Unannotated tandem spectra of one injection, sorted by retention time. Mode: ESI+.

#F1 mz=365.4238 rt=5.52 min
picco 89.861: 51
picco 109.063: 55
picco 151.072: 77
picco 182.060: 58
picco 189.162: 69
picco 190.928: 59
picco 199.007: 52
picco 215.066: 51
picco 239.003: 62
picco 243.177: 68
picco 249.140: 100
picco 257.165: 65
picco 306.959: 52
picco 307.193: 69
picco 319.349: 63
picco 337.676: 55
picco 341.301: 58
picco 341.673: 86
picco 342.114: 56
picco 347.160: 66
picco 354.180: 56
picco 363.214: 59

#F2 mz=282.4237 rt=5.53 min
picco 95.086: 58
picco 117.075: 77
picco 151.148: 55
picco 167.037: 16
picco 177.161: 65
picco 187.998: 57
picco 211.197: 78
picco 225.098: 57
picco 231.205: 51
picco 237.146: 52
picco 246.921: 77
picco 251.129: 51
picco 252.271: 94
picco 258.130: 42
picco 261.234: 71
picco 264.265: 100
picco 265.288: 14
picco 267.172: 55
picco 275.899: 78
picco 280.149: 68

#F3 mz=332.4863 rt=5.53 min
picco 111.070: 24
picco 134.837: 27
picco 144.108: 29
picco 149.066: 24
picco 173.127: 33
picco 195.041: 21
picco 245.086: 32
picco 274.088: 24
picco 284.291: 20
picco 286.277: 21
picco 296.227: 31
picco 296.288: 51
picco 296.830: 17
picco 297.285: 40
picco 313.305: 23
picco 314.302: 100
picco 315.347: 28
picco 317.255: 30
picco 325.021: 29
picco 330.185: 18
picco 330.297: 23
picco 330.348: 20

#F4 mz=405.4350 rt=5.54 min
picco 95.051: 91
picco 110.072: 77
picco 176.111: 91
picco 229.144: 87
picco 231.151: 89
picco 232.190: 79
picco 234.917: 81
picco 238.177: 81
picco 249.140: 81
picco 255.153: 79
picco 297.203: 75
picco 322.265: 77
picco 336.058: 85
picco 355.983: 87
picco 359.170: 100
picco 367.251: 87
picco 375.017: 75
picco 388.711: 92
picco 398.267: 79
picco 399.240: 94
picco 403.206: 100
picco 403.235: 79

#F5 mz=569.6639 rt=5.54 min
picco 150.078: 88
picco 166.128: 79
picco 169.041: 82
picco 171.093: 82
picco 221.125: 84
picco 227.136: 79
picco 244.090: 79
picco 251.135: 91
picco 268.164: 88
picco 282.292: 82
picco 332.115: 98
picco 352.187: 98
picco 399.248: 79
picco 430.206: 100
picco 451.270: 91
picco 455.252: 81
picco 458.710: 81
picco 510.596: 88
picco 513.324: 86
picco 532.952: 82
picco 550.196: 91
picco 567.303: 86

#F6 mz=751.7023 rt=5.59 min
picco 106.047: 29
picco 121.096: 29
picco 127.064: 28
picco 129.073: 28
picco 191.115: 26
picco 227.130: 27
picco 283.185: 33
picco 337.101: 28
picco 353.229: 25
picco 371.158: 28
picco 399.089: 25
picco 434.230: 26
picco 437.190: 100
picco 437.240: 25
picco 439.201: 38
picco 443.216: 27
picco 463.273: 26
picco 538.284: 27
picco 573.341: 29
picco 690.384: 30
picco 707.338: 29
picco 749.430: 33

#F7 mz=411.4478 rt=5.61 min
picco 131.095: 80
picco 161.144: 58
picco 181.081: 59
picco 227.052: 41
picco 237.045: 67
picco 250.127: 65
picco 251.059: 45
picco 267.120: 57
picco 273.255: 46
picco 311.125: 55
picco 329.257: 65
picco 337.113: 70
picco 340.651: 100
picco 355.195: 81
picco 375.114: 52
picco 389.202: 58
picco 390.208: 42
picco 393.264: 68
picco 400.231: 46
picco 400.681: 74
picco 409.194: 62
picco 409.248: 75

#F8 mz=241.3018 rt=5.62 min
picco 142.938: 89
picco 151.510: 13
picco 209.589: 93
picco 209.635: 100

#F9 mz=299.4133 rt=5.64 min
picco 138.089: 21
picco 149.129: 28
picco 163.148: 24
picco 237.027: 33
picco 237.186: 31
picco 239.231: 25
picco 245.198: 28
picco 251.195: 16
picco 253.249: 39
picco 263.238: 46
picco 264.275: 27
picco 282.275: 100
picco 283.299: 33

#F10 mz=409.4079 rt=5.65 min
picco 133.103: 83
picco 138.986: 77
picco 143.100: 83
picco 180.079: 80
picco 207.159: 67
picco 213.903: 63
picco 223.133: 77
picco 233.134: 100
picco 235.162: 70
picco 253.085: 72
picco 280.113: 97
picco 284.077: 67
picco 285.134: 80
picco 292.169: 77
picco 295.252: 95
picco 305.111: 68
picco 331.290: 75
picco 349.095: 98
picco 378.231: 65
picco 379.889: 67
picco 389.187: 82
picco 407.277: 73

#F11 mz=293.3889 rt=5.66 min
picco 109.087: 57
picco 142.122: 50
picco 150.127: 50
picco 151.094: 79
picco 160.129: 100
picco 160.153: 54
picco 161.137: 59
picco 173.138: 61
picco 195.058: 68
picco 251.167: 57
picco 252.120: 46
picco 259.212: 74
picco 275.068: 41
picco 275.197: 51
picco 276.995: 34
picco 277.177: 29
picco 277.207: 54
picco 277.253: 50
picco 277.973: 15
picco 285.995: 6
picco 291.146: 71
picco 291.194: 62

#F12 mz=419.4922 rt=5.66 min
picco 130.965: 60
picco 133.075: 67
picco 149.027: 52
picco 172.978: 59
picco 199.148: 59
picco 206.158: 60
picco 209.967: 55
picco 295.207: 63
picco 317.216: 56
picco 333.161: 60
picco 334.939: 53
picco 339.236: 78
picco 353.167: 68
picco 371.221: 71
picco 376.723: 89
picco 381.081: 59
picco 386.757: 53
picco 391.195: 68
picco 399.228: 90
picco 402.217: 59
picco 417.251: 100
picco 417.365: 60

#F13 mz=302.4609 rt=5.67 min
picco 95.084: 7
picco 117.060: 12
picco 121.098: 7
picco 124.052: 9
picco 147.115: 8
picco 153.166: 9
picco 160.837: 7
picco 181.031: 8
picco 182.111: 7
picco 191.113: 9
picco 209.119: 8
picco 219.180: 10
picco 226.220: 7
picco 229.111: 9
picco 254.290: 7
picco 267.266: 9
picco 282.278: 17
picco 283.052: 7
picco 284.292: 100
picco 285.293: 13
picco 286.300: 14
picco 295.232: 9

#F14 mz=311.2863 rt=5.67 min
picco 109.949: 59
picco 142.936: 100
picco 149.015: 47
picco 149.144: 44
picco 157.895: 52
picco 163.073: 52
picco 173.130: 64
picco 177.127: 69
picco 221.093: 50
picco 223.062: 35
picco 227.116: 62
picco 249.221: 66
picco 254.096: 24
picco 265.111: 55
picco 271.047: 59
picco 288.920: 39
picco 291.191: 50
picco 293.202: 51
picco 296.299: 49
picco 302.175: 69
picco 309.122: 55

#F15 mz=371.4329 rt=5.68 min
picco 107.086: 35
picco 127.130: 47
picco 133.002: 34
picco 171.096: 50
picco 171.117: 35
picco 183.979: 34
picco 219.203: 34
picco 227.176: 40
picco 231.155: 41
picco 255.230: 43
picco 259.171: 35
picco 260.171: 46
picco 268.260: 31
picco 269.264: 100
picco 282.851: 50
picco 294.070: 34
picco 311.119: 36
picco 311.259: 42
picco 331.138: 32
picco 352.210: 32
picco 367.184: 37
picco 369.177: 38

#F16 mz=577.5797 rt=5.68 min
picco 123.044: 15
picco 167.112: 17
picco 188.105: 14
picco 203.070: 16
picco 235.043: 17
picco 275.200: 16
picco 281.144: 16
picco 297.245: 17
picco 311.123: 100
picco 335.173: 14
picco 343.135: 18
picco 347.209: 19
picco 352.248: 15
picco 419.181: 17
picco 473.143: 14
picco 485.251: 14
picco 521.336: 15
picco 523.292: 16
picco 527.255: 18
picco 558.353: 16
picco 575.347: 21
picco 575.584: 16

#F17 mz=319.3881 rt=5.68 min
picco 110.043: 24
picco 126.097: 98
picco 177.164: 22
picco 184.136: 71
picco 209.117: 81
picco 209.166: 59
picco 252.061: 100
picco 271.198: 24
picco 301.207: 65
picco 317.164: 54
picco 317.214: 43
picco 317.295: 40
picco 317.331: 95

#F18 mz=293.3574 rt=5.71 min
picco 75.053: 37
picco 103.093: 60
picco 135.900: 46
picco 144.097: 65
picco 149.107: 56
picco 151.807: 75
picco 160.129: 54
picco 172.142: 46
picco 177.122: 45
picco 186.196: 62
picco 196.002: 39
picco 245.102: 54
picco 249.096: 48
picco 271.001: 51
picco 273.220: 64
picco 274.840: 56
picco 276.141: 37
picco 276.955: 54
picco 289.194: 65
picco 291.119: 46
picco 291.158: 100
picco 291.196: 86

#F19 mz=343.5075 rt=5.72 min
picco 93.943: 30
picco 105.031: 33
picco 116.046: 29
picco 122.039: 24
picco 125.098: 38
picco 153.119: 22
picco 162.096: 33
picco 163.072: 25
picco 199.089: 30
picco 209.143: 24
picco 240.113: 24
picco 255.236: 25
picco 280.243: 30
picco 282.277: 100
picco 283.288: 27
picco 300.175: 23
picco 307.232: 31
picco 324.247: 24
picco 326.304: 29
picco 327.249: 20
picco 327.300: 29
picco 341.225: 21

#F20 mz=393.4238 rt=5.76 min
picco 115.039: 88
picco 133.101: 89
picco 134.999: 73
picco 149.020: 59
picco 185.044: 100
picco 205.083: 89
picco 239.198: 86
picco 245.140: 61
picco 277.204: 64
picco 311.129: 64
picco 313.140: 75
picco 333.270: 68
picco 335.184: 98
picco 348.174: 64
picco 348.207: 61
picco 349.173: 80
picco 369.211: 64
picco 373.179: 71
picco 374.190: 79
picco 391.192: 98
picco 391.243: 68
picco 391.782: 93

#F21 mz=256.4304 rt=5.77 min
picco 119.066: 19
picco 137.092: 24
picco 137.127: 30
picco 141.124: 24
picco 146.842: 28
picco 147.124: 34
picco 155.107: 35
picco 173.966: 28
picco 191.834: 19
picco 193.191: 66
picco 201.113: 40
picco 203.180: 100
picco 212.089: 9
picco 213.133: 33
picco 213.877: 19
picco 221.193: 23
picco 222.198: 37
picco 223.047: 34
picco 223.267: 31
picco 237.119: 21
picco 254.137: 27

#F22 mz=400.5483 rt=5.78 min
picco 122.094: 67
picco 182.049: 67
picco 184.904: 56
picco 236.069: 64
picco 248.002: 67
picco 267.839: 65
picco 270.245: 53
picco 281.239: 100
picco 290.003: 73
picco 326.232: 56
picco 337.241: 64
picco 339.250: 56
picco 343.010: 64
picco 345.236: 59
picco 353.197: 53
picco 357.190: 69
picco 359.100: 60
picco 367.280: 56
picco 382.196: 65
picco 384.249: 64
picco 398.125: 60
picco 398.342: 64

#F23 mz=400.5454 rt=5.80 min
picco 205.116: 75
picco 213.113: 61
picco 213.171: 94
picco 222.053: 62
picco 231.146: 72
picco 233.074: 69
picco 253.063: 66
picco 263.148: 91
picco 267.156: 72
picco 281.251: 100
picco 282.253: 62
picco 282.276: 80
picco 283.260: 62
picco 308.223: 69
picco 309.174: 94
picco 325.262: 72
picco 355.159: 70
picco 373.241: 72
picco 383.108: 77
picco 383.247: 70
picco 392.181: 64
picco 398.328: 64

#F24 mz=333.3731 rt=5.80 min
picco 81.995: 53
picco 113.071: 50
picco 125.094: 53
picco 137.886: 56
picco 153.016: 19
picco 216.042: 63
picco 225.150: 49
picco 237.104: 40
picco 245.153: 44
picco 264.163: 56
picco 267.199: 72
picco 271.203: 41
picco 281.207: 71
picco 295.218: 51
picco 299.201: 59
picco 313.186: 47
picco 315.183: 100
picco 330.212: 51
picco 331.124: 44

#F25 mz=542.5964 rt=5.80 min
picco 133.099: 54
picco 189.124: 57
picco 203.141: 44
picco 227.032: 55
picco 227.125: 44
picco 227.191: 55
picco 258.054: 52
picco 258.284: 52
picco 271.063: 48
picco 302.310: 43
picco 316.172: 47
picco 331.230: 45
picco 369.234: 46
picco 390.236: 44
picco 404.215: 46
picco 445.260: 50
picco 470.291: 43
picco 479.322: 47
picco 483.250: 100
picco 487.353: 43
picco 519.952: 47
picco 524.244: 62

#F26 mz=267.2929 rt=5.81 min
picco 80.043: 36
picco 88.917: 27
picco 129.114: 25
picco 139.106: 27
picco 157.094: 25
picco 165.096: 100
picco 166.141: 28
picco 167.102: 31
picco 196.108: 30
picco 200.144: 42
picco 214.113: 42
picco 223.102: 51
picco 229.214: 27
picco 234.153: 27
picco 234.943: 25
picco 245.137: 27
picco 247.176: 35
picco 248.106: 34
picco 251.206: 34
picco 258.150: 34
picco 265.179: 48
picco 265.205: 34

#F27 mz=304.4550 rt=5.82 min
picco 91.052: 28
picco 111.112: 17
picco 123.082: 24
picco 153.891: 18
picco 154.083: 31
picco 172.997: 21
picco 201.768: 23
picco 206.988: 26
picco 207.085: 26
picco 212.236: 100
picco 213.241: 30
picco 219.121: 27
picco 220.136: 27
picco 226.894: 22
picco 233.043: 23
picco 244.144: 22
picco 245.137: 22
picco 254.915: 39
picco 258.115: 24
picco 266.149: 28
picco 284.285: 23
picco 296.207: 20

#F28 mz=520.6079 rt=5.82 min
picco 137.062: 54
picco 166.064: 55
picco 177.111: 60
picco 184.067: 100
picco 227.008: 59
picco 302.175: 49
picco 331.221: 55
picco 340.072: 55
picco 353.163: 52
picco 359.266: 80
picco 361.105: 58
picco 370.321: 49
picco 371.160: 59
picco 392.240: 63
picco 395.264: 54
picco 483.251: 72
picco 501.311: 65
picco 502.323: 69
picco 505.217: 72
picco 516.261: 70
picco 517.283: 64
picco 518.323: 90

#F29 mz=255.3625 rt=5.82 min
picco 125.096: 98
picco 136.118: 87
picco 163.157: 29
picco 193.066: 100
picco 197.107: 79
picco 219.207: 63
picco 239.197: 94
picco 253.127: 75
picco 253.177: 67

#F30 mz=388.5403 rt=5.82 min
picco 93.976: 49
picco 135.077: 44
picco 149.098: 41
picco 173.135: 60
picco 193.080: 36
picco 220.174: 38
picco 225.037: 58
picco 227.053: 43
picco 263.232: 38
picco 269.242: 95
picco 270.258: 35
picco 292.197: 59
picco 305.105: 47
picco 309.143: 59
picco 316.119: 52
picco 321.209: 59
picco 323.349: 37
picco 337.765: 36
picco 346.083: 73
picco 369.732: 35
picco 386.324: 100
picco 386.359: 48

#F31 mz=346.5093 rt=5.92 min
picco 127.918: 22
picco 137.136: 65
picco 206.252: 44
picco 233.091: 44
picco 235.109: 51
picco 239.240: 54
picco 273.094: 49
picco 275.163: 67
picco 282.927: 65
picco 283.275: 46
picco 289.147: 100
picco 292.291: 51
picco 310.308: 75
picco 327.230: 49
picco 328.313: 52
picco 344.208: 52
picco 344.311: 47

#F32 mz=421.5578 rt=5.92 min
picco 121.069: 59
picco 149.090: 61
picco 154.100: 44
picco 184.071: 45
picco 198.808: 52
picco 237.143: 53
picco 278.115: 33
picco 284.090: 62
picco 296.295: 54
picco 297.111: 40
picco 346.889: 37
picco 349.116: 54
picco 359.268: 47
picco 363.121: 47
picco 374.231: 75
picco 377.348: 54
picco 378.214: 51
picco 403.302: 36
picco 406.320: 43
picco 407.283: 36
picco 412.185: 37
picco 419.240: 100

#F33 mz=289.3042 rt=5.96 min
picco 123.078: 25
picco 151.115: 66
picco 151.147: 70
picco 165.087: 55
picco 165.113: 10
picco 193.983: 78
picco 223.027: 61
picco 227.192: 49
picco 233.094: 85
picco 234.093: 63
picco 235.090: 57
picco 245.147: 60
picco 251.102: 61
picco 269.259: 57
picco 287.101: 100
picco 287.148: 72

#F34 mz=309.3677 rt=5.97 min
picco 107.085: 23
picco 109.026: 30
picco 125.106: 31
picco 131.087: 35
picco 137.096: 27
picco 153.092: 32
picco 165.096: 27
picco 179.112: 26
picco 205.155: 25
picco 223.021: 25
picco 245.197: 25
picco 251.127: 31
picco 255.180: 23
picco 263.199: 28
picco 265.251: 24
picco 267.144: 28
picco 273.155: 31
picco 273.177: 27
picco 273.183: 25
picco 291.197: 100
picco 292.197: 30
picco 293.178: 28

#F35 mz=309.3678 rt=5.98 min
picco 106.035: 20
picco 123.047: 23
picco 125.096: 25
picco 135.067: 31
picco 153.088: 52
picco 165.086: 18
picco 166.088: 31
picco 173.130: 26
picco 187.151: 34
picco 190.157: 23
picco 221.034: 21
picco 247.091: 25
picco 263.204: 23
picco 268.149: 34
picco 277.153: 31
picco 278.849: 20
picco 289.272: 22
picco 291.153: 20
picco 291.196: 100
picco 292.234: 24
picco 307.093: 22
picco 307.150: 23

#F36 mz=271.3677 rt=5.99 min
picco 115.073: 21
picco 121.103: 49
picco 131.082: 37
picco 135.115: 51
picco 137.133: 51
picco 141.129: 34
picco 151.112: 34
picco 152.148: 34
picco 161.132: 25
picco 167.102: 24
picco 167.970: 32
picco 171.079: 29
picco 189.100: 48
picco 193.157: 49
picco 197.028: 40
picco 207.208: 100
picco 211.174: 31
picco 217.192: 44
picco 218.200: 18
picco 235.208: 34
picco 235.251: 30
picco 252.209: 40

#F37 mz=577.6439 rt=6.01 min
picco 143.084: 55
picco 143.107: 49
picco 233.104: 66
picco 293.139: 49
picco 294.216: 55
picco 303.198: 53
picco 307.142: 62
picco 309.106: 56
picco 333.196: 49
picco 342.250: 49
picco 345.290: 51
picco 414.178: 64
picco 420.715: 55
picco 443.135: 62
picco 460.291: 65
picco 483.917: 49
picco 538.343: 58
picco 548.785: 51
picco 559.292: 67
picco 562.343: 61
picco 575.312: 76
picco 575.346: 100

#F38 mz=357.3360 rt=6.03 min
picco 125.023: 21
picco 127.002: 18
picco 133.099: 17
picco 133.126: 17
picco 149.134: 21
picco 152.989: 19
picco 219.112: 25
picco 235.061: 18
picco 264.236: 18
picco 271.082: 21
picco 273.061: 24
picco 296.298: 19
picco 315.177: 21
picco 316.192: 19
picco 319.119: 17
picco 324.698: 23
picco 337.909: 24
picco 338.337: 27
picco 339.286: 20
picco 354.985: 20
picco 355.157: 100
picco 355.282: 23

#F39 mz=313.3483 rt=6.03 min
picco 123.115: 83
picco 149.057: 65
picco 167.975: 77
picco 177.024: 52
picco 205.120: 65
picco 209.120: 69
picco 222.969: 65
picco 224.231: 90
picco 237.195: 79
picco 241.106: 71
picco 252.736: 90
picco 268.145: 100
picco 274.091: 94
picco 279.224: 23
picco 296.295: 75
picco 298.311: 63

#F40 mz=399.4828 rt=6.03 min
picco 152.104: 87
picco 238.115: 74
picco 240.168: 50
picco 243.165: 60
picco 257.124: 71
picco 265.272: 47
picco 289.244: 75
picco 290.186: 46
picco 296.297: 61
picco 324.253: 68
picco 327.183: 75
picco 337.145: 64
picco 341.058: 69
picco 355.145: 96
picco 356.167: 46
picco 357.138: 100
picco 358.333: 50
picco 365.270: 57
picco 381.304: 79
picco 383.160: 75
picco 396.778: 58
picco 397.214: 54

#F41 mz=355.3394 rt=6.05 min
picco 135.113: 33
picco 139.914: 33
picco 166.092: 37
picco 173.134: 40
picco 221.024: 38
picco 260.225: 40
picco 269.246: 32
picco 277.236: 47
picco 279.230: 35
picco 283.145: 42
picco 286.122: 44
picco 301.683: 37
picco 313.180: 84
picco 314.178: 38
picco 314.344: 35
picco 315.944: 36
picco 316.245: 37
picco 322.321: 40
picco 324.665: 41
picco 338.278: 38
picco 338.339: 100
picco 353.188: 36

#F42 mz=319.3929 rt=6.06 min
picco 143.107: 9
picco 154.157: 62
picco 189.102: 72
picco 218.111: 74
picco 232.102: 66
picco 249.058: 56
picco 282.275: 62
picco 291.163: 79
picco 301.215: 100
picco 302.094: 62
picco 303.143: 47
picco 315.962: 28
picco 316.280: 66
picco 317.141: 71
picco 317.191: 37

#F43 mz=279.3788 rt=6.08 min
picco 91.052: 45
picco 97.076: 45
picco 107.082: 59
picco 109.104: 49
picco 110.105: 48
picco 123.117: 48
picco 135.119: 49
picco 137.128: 79
picco 149.127: 56
picco 159.123: 52
picco 167.100: 64
picco 173.127: 52
picco 182.127: 49
picco 191.176: 50
picco 195.135: 100
picco 205.156: 49
picco 209.152: 51
picco 223.155: 55
picco 243.214: 55
picco 263.202: 72
picco 265.110: 47
picco 277.219: 99

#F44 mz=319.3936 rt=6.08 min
picco 147.074: 22
picco 160.128: 68
picco 181.137: 55
picco 206.121: 55
picco 225.072: 44
picco 247.081: 60
picco 248.067: 84
picco 248.205: 21
picco 256.240: 59
picco 263.044: 41
picco 284.156: 52
picco 298.711: 64
picco 299.316: 53
picco 301.210: 100
picco 301.264: 48
picco 302.215: 52
picco 304.710: 38
picco 316.280: 38
picco 317.098: 48
picco 317.176: 77
picco 317.207: 70
picco 317.318: 36

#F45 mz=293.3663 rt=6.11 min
picco 105.070: 35
picco 117.071: 28
picco 160.130: 100
picco 161.127: 37
picco 179.004: 15
picco 203.944: 16
picco 222.075: 54
picco 241.167: 40
picco 251.158: 28
picco 253.207: 28
picco 256.262: 28
picco 273.222: 50
picco 274.217: 30
picco 277.206: 39
picco 291.156: 45

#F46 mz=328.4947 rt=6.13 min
picco 93.072: 8
picco 99.001: 10
picco 124.978: 12
picco 135.112: 9
picco 142.095: 8
picco 157.106: 8
picco 181.065: 8
picco 193.120: 8
picco 198.993: 9
picco 199.041: 9
picco 213.057: 7
picco 253.207: 10
picco 273.221: 8
picco 280.298: 21
picco 284.169: 12
picco 285.207: 9
picco 285.277: 7
picco 288.124: 13
picco 289.152: 8
picco 310.308: 100
picco 310.377: 13
picco 311.310: 22

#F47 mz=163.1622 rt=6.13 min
picco 105.035: 87
picco 106.066: 79
picco 119.068: 100
picco 121.087: 52
picco 125.983: 54
picco 134.094: 81
picco 146.093: 67
picco 147.088: 52
picco 148.108: 78
picco 161.108: 70

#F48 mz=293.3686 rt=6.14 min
picco 103.850: 25
picco 125.896: 16
picco 137.130: 37
picco 160.129: 100
picco 161.094: 40
picco 161.134: 70
picco 163.009: 29
picco 163.110: 28
picco 208.981: 35
picco 220.028: 16
picco 221.111: 69
picco 235.127: 33
picco 235.995: 34
picco 255.222: 32
picco 264.213: 37
picco 273.192: 44
picco 274.183: 30
picco 291.194: 40

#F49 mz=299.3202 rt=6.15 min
picco 90.860: 85
picco 114.985: 65
picco 125.134: 56
picco 150.965: 76
picco 153.013: 61
picco 153.126: 61
picco 171.099: 81
picco 177.909: 37
picco 186.066: 35
picco 187.066: 100
picco 191.181: 46
picco 193.164: 65
picco 223.064: 67
picco 243.093: 63
picco 245.229: 37
picco 251.179: 78
picco 257.246: 70
picco 261.211: 65
picco 279.227: 59
picco 283.164: 76
picco 283.258: 59
picco 297.196: 30

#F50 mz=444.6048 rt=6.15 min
picco 128.987: 100
picco 144.104: 66
picco 168.067: 65
picco 170.153: 57
picco 199.066: 60
picco 259.166: 62
picco 264.252: 78
picco 279.190: 65
picco 287.180: 69
picco 323.218: 50
picco 329.220: 62
picco 355.265: 53
picco 357.152: 74
picco 365.149: 51
picco 369.132: 63
picco 377.223: 50
picco 382.357: 62
picco 383.151: 66
picco 383.833: 75
picco 398.265: 57
picco 409.268: 53
picco 419.182: 62

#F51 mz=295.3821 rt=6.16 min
picco 84.033: 5
picco 97.968: 18
picco 123.078: 30
picco 125.919: 25
picco 139.110: 25
picco 150.096: 26
picco 150.137: 29
picco 160.133: 100
picco 161.126: 25
picco 192.201: 4
picco 205.116: 31
picco 216.934: 22
picco 221.125: 25
picco 222.126: 31
picco 235.048: 27
picco 249.045: 17
picco 255.127: 30
picco 255.973: 18
picco 257.235: 13
picco 279.234: 26
picco 293.207: 23
picco 293.240: 46

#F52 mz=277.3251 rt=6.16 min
picco 85.970: 63
picco 93.068: 54
picco 107.082: 36
picco 133.096: 42
picco 137.097: 47
picco 139.007: 49
picco 161.091: 36
picco 165.050: 39
picco 203.106: 100
picco 211.984: 35
picco 212.970: 27
picco 214.104: 52
picco 221.117: 44
picco 231.099: 40
picco 235.164: 39
picco 237.176: 45
picco 257.069: 29
picco 262.221: 18
picco 275.103: 35

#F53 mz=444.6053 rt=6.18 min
picco 80.065: 69
picco 131.090: 87
picco 156.959: 69
picco 173.054: 70
picco 208.134: 67
picco 215.054: 58
picco 216.026: 58
picco 259.166: 58
picco 337.659: 61
picco 349.212: 67
picco 352.973: 67
picco 353.011: 61
picco 354.186: 100
picco 355.153: 72
picco 358.208: 91
picco 363.215: 66
picco 365.148: 69
picco 365.189: 66
picco 398.690: 72
picco 404.712: 100
picco 417.683: 59
picco 425.314: 59

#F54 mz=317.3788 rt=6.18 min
picco 123.117: 55
picco 127.049: 23
picco 149.054: 41
picco 157.123: 53
picco 164.827: 53
picco 177.007: 23
picco 209.154: 56
picco 216.120: 44
picco 217.119: 46
picco 227.139: 67
picco 251.097: 46
picco 277.093: 63
picco 288.138: 47
picco 299.161: 54
picco 301.219: 58
picco 315.106: 33
picco 315.141: 33
picco 315.225: 100

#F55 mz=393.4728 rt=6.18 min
picco 125.132: 54
picco 159.085: 85
picco 182.068: 49
picco 207.176: 72
picco 219.093: 96
picco 249.155: 59
picco 255.177: 56
picco 283.164: 61
picco 299.161: 85
picco 307.122: 51
picco 333.148: 100
picco 334.150: 52
picco 343.664: 69
picco 347.207: 65
picco 349.271: 52
picco 351.181: 76
picco 359.218: 77
picco 378.275: 63
picco 380.732: 68
picco 384.718: 66
picco 390.752: 51
picco 391.283: 59

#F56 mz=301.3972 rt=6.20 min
picco 109.103: 36
picco 111.080: 38
picco 121.102: 100
picco 131.083: 29
picco 135.120: 37
picco 149.134: 31
picco 171.080: 23
picco 191.181: 29
picco 209.185: 52
picco 209.260: 23
picco 252.273: 24
picco 263.081: 26
picco 276.070: 26
picco 281.141: 29
picco 282.323: 44
picco 283.228: 32
picco 283.270: 25
picco 299.102: 25
picco 299.126: 31
picco 299.174: 36
picco 299.212: 23
picco 299.356: 31

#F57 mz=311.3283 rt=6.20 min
picco 125.132: 39
picco 135.042: 100
picco 147.005: 30
picco 155.149: 38
picco 161.094: 94
picco 162.098: 28
picco 165.124: 31
picco 167.101: 38
picco 183.094: 27
picco 223.173: 33
picco 233.242: 34
picco 251.197: 34
picco 264.245: 39
picco 266.826: 33
picco 275.158: 33
picco 281.248: 31
picco 281.298: 30
picco 289.144: 29
picco 295.219: 29
picco 309.126: 31
picco 309.168: 41
picco 309.241: 30

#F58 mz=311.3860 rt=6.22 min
picco 121.096: 52
picco 135.042: 71
picco 138.922: 74
picco 139.117: 61
picco 140.001: 52
picco 146.073: 45
picco 147.083: 97
picco 174.133: 82
picco 210.064: 100
picco 221.026: 56
picco 274.175: 61
picco 286.289: 68
picco 289.131: 47
picco 291.198: 68
picco 309.129: 39
picco 309.237: 63

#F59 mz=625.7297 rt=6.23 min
picco 131.083: 55
picco 133.090: 60
picco 135.084: 66
picco 161.093: 65
picco 174.922: 55
picco 185.108: 55
picco 227.138: 61
picco 263.184: 68
picco 273.184: 59
picco 294.829: 72
picco 315.232: 62
picco 316.180: 58
picco 329.222: 62
picco 337.223: 56
picco 365.131: 100
picco 419.229: 56
picco 536.338: 62
picco 546.798: 68
picco 569.872: 61
picco 609.374: 61
picco 623.776: 86
picco 623.931: 87

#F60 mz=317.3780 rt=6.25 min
picco 134.041: 100
picco 149.061: 60
picco 151.076: 24
picco 178.043: 49
picco 191.029: 73
picco 207.175: 69
picco 209.188: 36
picco 221.192: 62
picco 265.147: 47
picco 280.931: 62
picco 296.139: 100
picco 298.310: 47
picco 315.055: 64
picco 315.190: 51
picco 315.214: 60

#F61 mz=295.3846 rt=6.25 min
picco 93.070: 43
picco 105.068: 45
picco 109.103: 46
picco 123.081: 32
picco 125.094: 31
picco 135.114: 33
picco 137.094: 32
picco 149.126: 35
picco 155.107: 34
picco 157.100: 33
picco 160.129: 100
picco 161.132: 73
picco 165.085: 31
picco 171.116: 33
picco 188.068: 36
picco 194.124: 32
picco 254.281: 29
picco 261.216: 31
picco 275.178: 36
picco 277.220: 44
picco 293.203: 30
picco 293.246: 48

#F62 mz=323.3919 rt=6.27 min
picco 111.114: 60
picco 114.133: 92
picco 115.851: 43
picco 169.079: 85
picco 174.091: 63
picco 199.172: 63
picco 211.198: 65
picco 218.128: 75
picco 223.167: 68
picco 223.203: 70
picco 260.791: 58
picco 261.238: 45
picco 266.143: 100
picco 280.181: 75
picco 281.138: 72
picco 284.138: 70
picco 294.204: 53
picco 302.026: 78
picco 307.012: 58
picco 321.091: 52
picco 321.166: 45
picco 321.237: 100

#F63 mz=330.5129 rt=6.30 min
picco 91.073: 70
picco 117.084: 57
picco 119.022: 80
picco 136.139: 91
picco 151.013: 70
picco 189.141: 52
picco 197.883: 63
picco 207.917: 57
picco 223.168: 79
picco 252.268: 63
picco 257.111: 46
picco 269.131: 54
picco 276.262: 63
picco 291.343: 79
picco 292.217: 64
picco 292.261: 71
picco 300.241: 77
picco 301.228: 100
picco 310.380: 59
picco 311.387: 68
picco 320.713: 68
picco 328.395: 75

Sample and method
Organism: Homo sapiens
MS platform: maXis
Study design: Skin swabs from many body sites of two healthy volunteers were analysed by LC-MS/MS to map the molecular composition of the skin surface in 3D. Beauty products used by the subjects and blanks are also included.
Clinical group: healthy
Extract: ethanol-water (1:1)
Material: skin swab
Method: electrospray ionization (positive), C18 reverse phase, maXis Impact
Dataset: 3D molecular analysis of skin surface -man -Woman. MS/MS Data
